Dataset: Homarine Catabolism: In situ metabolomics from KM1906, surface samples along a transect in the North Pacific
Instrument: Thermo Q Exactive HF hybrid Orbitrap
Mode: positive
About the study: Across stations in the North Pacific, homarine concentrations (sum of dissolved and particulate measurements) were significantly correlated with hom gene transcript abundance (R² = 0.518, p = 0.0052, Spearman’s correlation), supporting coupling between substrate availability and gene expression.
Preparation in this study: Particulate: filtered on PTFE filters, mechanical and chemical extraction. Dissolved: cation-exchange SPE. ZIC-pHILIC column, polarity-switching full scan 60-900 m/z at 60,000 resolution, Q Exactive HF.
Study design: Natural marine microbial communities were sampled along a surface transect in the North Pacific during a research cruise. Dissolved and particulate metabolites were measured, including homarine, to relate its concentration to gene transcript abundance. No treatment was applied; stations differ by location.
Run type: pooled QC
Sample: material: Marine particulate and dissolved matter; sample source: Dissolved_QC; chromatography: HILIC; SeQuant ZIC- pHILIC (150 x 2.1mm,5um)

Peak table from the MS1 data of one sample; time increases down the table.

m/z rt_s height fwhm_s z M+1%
150.965 430 1.9e4 9 - -
145.986 430 1.8e4 18 - -
316.285 430 1.8e4 11 - -
226.211 431 2.4e4 23 - -
193.095 431 2.3e4 18 - -
112.112 431 2.2e4 9 - -
128.107 431 1.9e4 61 - -
117.139 432 2.4e4 17 - -
200.968 432 2.1e4 12 - -
154.086 432 2.1e4 55 - -
178.050 432 2.0e4 11 - -
106.066 432 1.8e4 17 - -
216.066 433 3.8e4 17 - -
181.140 433 2.8e4 8 - -
172.097 433 4.3e4 49 - -
119.992 434 8.3e4 11 - -
399.109 434 3.5e4 69 - -
133.134 434 3.5e4 73 - -
117.103 434 3.1e4 7 - -
240.919 435 4.1e4 7 - -
234.186 435 3.7e4 11 - -
207.018 436 4.8e4 292 - -
127.087 436 3.1e4 29 - -
474.895 436 3.0e4 8 - -
413.052 436 2.4e4 19 - -
189.066 437 5.8e4 37 - -
206.140 437 3.5e4 104 - -
149.060 437 3.4e4 8 - -
180.380 438 5.0e4 17 - -
144.139 438 3.9e4 99 - -
126.066 438 3.1e4 13 - -
181.646 439 5.2e4 14 - -
234.918 439 4.3e4 12 - -
384.359 439 3.7e4 8 - -
213.094 439 3.2e4 18 - -
105.043 439 3.1e4 16 - -
148.035 440 4.1e4 21 - -
90.917 440 3.5e4 8 - -
155.118 440 3.0e4 8 - -
82.053 441 5.0e4 66 - -
186.953 441 4.5e4 20 - -
148.097 443 5.3e4 15 - -
136.994 443 4.3e4 16 - -
97.077 444 9.8e4 71 - -
165.988 444 8.3e4 16 - -
101.072 444 7.2e4 11 - -
103.087 444 4.8e4 65 - -
100.937 444 7.5e4 18 - -
115.948 444 5.4e4 13 - -
163.001 444 4.3e4 15 - -
168.946 445 6.1e4 69 - -
73.077 445 5.5e4 38 - -
156.991 445 4.1e4 19 - -
158.118 445 2.5e4 7 - -
336.326 446 5.7e4 20 - -
329.280 446 4.1e4 94 - -
98.985 446 3.5e4 6 - -
227.264 447 6.1e4 22 - -
93.045 447 3.6e4 14 - -
417.051 447 3.0e4 11 - -
117.754 448 9.3e4 17 - -
118.421 448 8.7e4 8 - -
174.055 448 7.1e4 7 - -
118.019 448 4.4e4 9 - -
140.046 448 4.4e4 21 - -
175.072 448 3.8e4 15 - -
151.050 448 3.3e4 26 - -
121.094 448 3.2e4 10 - -
140.082 448 3.2e4 7 - -
126.066 448 3.2e4 9 - -
117.992 448 3.0e4 12 - -
294.076 449 3.7e4 25 - -
318.028 450 3.8e4 8 - -
141.066 451 9.5e4 22 - -
211.108 451 2.5e4 58 - -
126.105 452 8.0e4 8 - -
212.033 452 6.2e4 27 - -
315.301 452 3.9e4 19 - -
123.103 453 9.0e4 18 - -
96.056 453 3.8e4 14 - -
183.161 453 3.7e4 13 - -
112.087 453 3.4e4 20 - -
84.058 453 3.3e4 5 - -
256.166 453 2.8e4 12 - -
118.154 454 8.5e4 6 - -
186.953 454 4.8e4 21 - -
142.123 454 3.9e4 16 - -
193.095 454 3.2e4 24 - -
60.065 455 8.4e4 17 - -
112.062 455 7.5e4 14 - -
118.421 455 5.7e4 6 - -
213.094 455 3.0e4 9 - -
430.059 456 3.3e4 17 - -
357.099 456 3.2e4 7 - -
261.121 457 6.5e4 49 - -
86.097 457 5.0e4 22 - -
100.051 457 4.5e4 7 - -
208.128 457 3.4e4 20 - -
680.481 457 2.5e4 7 - -
113.071 457 2.3e4 34 - -
84.058 458 4.1e4 7 - -
436.343 458 4.0e4 11 - -
112.096 458 3.3e4 20 - -
158.118 458 2.9e4 28 - -
89.080 458 2.8e4 54 - -
160.097 458 2.0e4 13 - -
259.997 458 7.4e4 20 - -
125.091 458 5.1e4 125 - -
134.064 458 3.4e4 36 - -
130.050 458 3.3e4 15 - -
248.164 458 2.4e4 29 - -
107.061 458 2.3e4 45 - -
97.065 458 1.8e4 9 - -
197.067 459 8.6e4 18 - -
123.041 459 5.1e4 18 - -
69.046 459 4.0e4 7 - -
384.359 459 3.1e4 5 - -
191.045 459 3.1e4 19 - -
133.134 459 2.9e4 41 - -
318.028 459 2.5e4 30 - -
286.118 459 2.0e4 41 - -
131.163 460 4.2e4 45 - -
118.154 460 3.6e4 6 - -
66.035 460 2.7e4 26 - -
120.056 460 2.1e4 11 - -
80.949 460 1.7e4 13 - -
87.094 461 7.2e4 6 - -
98.024 461 4.8e4 19 - -
227.266 461 2.4e4 18 - -
225.135 461 1.9e4 7 - -
128.071 462 6.8e4 6 - -
116.035 462 5.6e4 20 - -
193.134 462 2.9e4 13 - -
159.158 462 2.8e4 23 - -
126.066 462 2.3e4 30 - -
166.108 462 2.2e4 8 - -
128.082 462 1.8e4 7 - -
129.103 462 1.7e4 36 - -
108.081 463 2.2e4 46 - -
128.107 463 1.7e4 27 - -
164.092 464 2.4e4 13 - -
234.134 464 1.8e4 9 - -
188.948 464 1.8e4 23 - -
141.114 465 1.0e5 6 - -
106.053 465 2.3e4 80 - -
126.128 466 2.0e4 28 - -
198.149 466 1.8e4 11 - -
137.046 466 1.8e4 14 - -
344.076 468 2.1e4 59 - -
111.045 469 5.8e4 25 - -
174.113 469 2.2e4 32 - -
101.080 469 1.7e4 25 - -
93.138 470 4.5e4 21 - -
335.979 470 3.9e4 53 - -
360.988 470 1.9e4 7 - -
73.066 470 1.9e4 39 - -
141.114 471 9.1e4 14 - -
128.071 471 9.1e4 9 - -
199.085 471 4.0e4 18 - -
378.863 471 2.3e4 34 - -
227.201 471 1.7e4 12 - -
149.117 473 2.4e4 20 - -
115.047 474 6.3e4 21 - -
138.137 474 3.9e4 24 - -
141.038 474 3.4e4 18 - -
141.034 474 3.2e4 23 - -
128.071 475 9.2e4 10 - -
191.139 475 3.2e4 19 - -
164.046 475 2.0e4 25 - -
135.056 478 6.7e4 22 - -
112.040 478 6.4e4 20 - -
230.098 479 2.0e4 18 - -
127.051 480 8.4e4 21 - -
252.080 480 2.0e4 18 - -
179.064 481 2.0e4 41 - -
114.055 481 1.8e4 24 - -
109.040 482 3.1e4 16 - -
216.066 482 3.1e4 25 - -
114.067 483 1.7e4 33 - -
141.984 483 1.7e4 43 - -
520.356 484 2.0e4 58 - -
199.127 484 1.8e4 23 - -
300.885 485 4.1e4 38 - -
145.986 485 1.8e4 38 - -
362.024 485 1.7e4 26 - -
304.249 486 1.7e4 16 - -
192.093 486 1.7e4 12 - -
319.055 487 2.2e4 43 - -
452.882 487 1.7e4 23 - -
107.967 488 4.2e4 40 - -
338.870 488 1.8e4 27 - -
234.918 489 4.8e4 51 - -
445.166 489 2.0e4 42 - -
159.077 489 1.7e4 17 - -
166.087 491 2.0e4 16 - -
80.949 491 2.0e4 28 - -
77.039 493 2.9e4 44 - -
291.069 493 1.7e4 20 - -
182.093 494 2.3e4 20 - -
96.033 494 1.7e4 34 - -
